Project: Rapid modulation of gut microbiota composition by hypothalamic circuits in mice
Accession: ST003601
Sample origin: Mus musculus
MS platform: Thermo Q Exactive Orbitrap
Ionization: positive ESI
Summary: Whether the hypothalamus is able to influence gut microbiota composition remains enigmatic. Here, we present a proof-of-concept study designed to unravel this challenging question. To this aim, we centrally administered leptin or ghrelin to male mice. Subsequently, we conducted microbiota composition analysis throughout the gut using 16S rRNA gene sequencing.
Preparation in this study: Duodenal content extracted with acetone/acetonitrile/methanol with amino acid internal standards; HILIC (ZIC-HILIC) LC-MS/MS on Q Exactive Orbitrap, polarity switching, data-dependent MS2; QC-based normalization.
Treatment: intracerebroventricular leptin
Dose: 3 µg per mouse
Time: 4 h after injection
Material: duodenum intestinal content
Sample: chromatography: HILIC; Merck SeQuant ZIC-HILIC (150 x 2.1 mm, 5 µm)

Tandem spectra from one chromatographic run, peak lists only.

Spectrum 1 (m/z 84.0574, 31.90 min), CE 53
m/z 56.050 intensidad 1.000, m/z 79.935 intensidad 0.489

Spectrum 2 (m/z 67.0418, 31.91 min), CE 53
m/z 51.834 intensidad 0.905, m/z 63.265 intensidad 1.000

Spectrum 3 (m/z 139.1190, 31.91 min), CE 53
m/z 63.009 intensidad 0.285, m/z 92.111 intensidad 0.852, m/z 98.060 intensidad 0.579, m/z 121.040 intensidad 1.000

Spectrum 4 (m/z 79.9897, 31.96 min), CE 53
m/z 53.708 intensidad 0.966, m/z 61.595 intensidad 1.000, m/z 71.007 intensidad 0.953

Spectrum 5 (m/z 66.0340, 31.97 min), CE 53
m/z 56.591 intensidad 0.055, m/z 66.034 intensidad 1.000

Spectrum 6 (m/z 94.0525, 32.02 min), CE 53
m/z 52.019 intensidad 0.950, m/z 53.874 intensidad 0.748, m/z 55.166 intensidad 0.743, m/z 59.398 intensidad 0.657, m/z 70.868 intensidad 0.839, m/z 80.031 intensidad 1.000

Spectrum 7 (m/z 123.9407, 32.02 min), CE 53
m/z 59.068 intensidad 0.611, m/z 77.091 intensidad 1.000, m/z 79.054 intensidad 0.593, m/z 92.003 intensidad 0.719, m/z 96.874 intensidad 0.398

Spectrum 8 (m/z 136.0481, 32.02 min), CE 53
m/z 54.929 intensidad 0.385, m/z 71.896 intensidad 0.393, m/z 92.000 intensidad 0.722, m/z 92.005 intensidad 1.000, m/z 98.858 intensidad 0.384, m/z 119.036 intensidad 0.838

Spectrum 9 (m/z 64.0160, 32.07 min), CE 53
m/z 50.212 intensidad 0.434, m/z 59.631 intensidad 0.494, m/z 60.653 intensidad 0.467, m/z 64.018 intensidad 1.000

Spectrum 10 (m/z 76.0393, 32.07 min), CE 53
m/z 58.065 intensidad 1.000, m/z 68.427 intensidad 0.440, m/z 68.977 intensidad 0.418

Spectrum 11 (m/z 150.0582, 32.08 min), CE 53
m/z 56.050 intensidad 0.745, m/z 61.011 intensidad 1.000, m/z 92.001 intensidad 0.983, m/z 104.052 intensidad 0.582, m/z 113.864 intensidad 0.435

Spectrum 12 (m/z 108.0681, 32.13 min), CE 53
m/z 57.081 intensidad 0.941, m/z 68.061 intensidad 1.000, m/z 97.918 intensidad 0.967
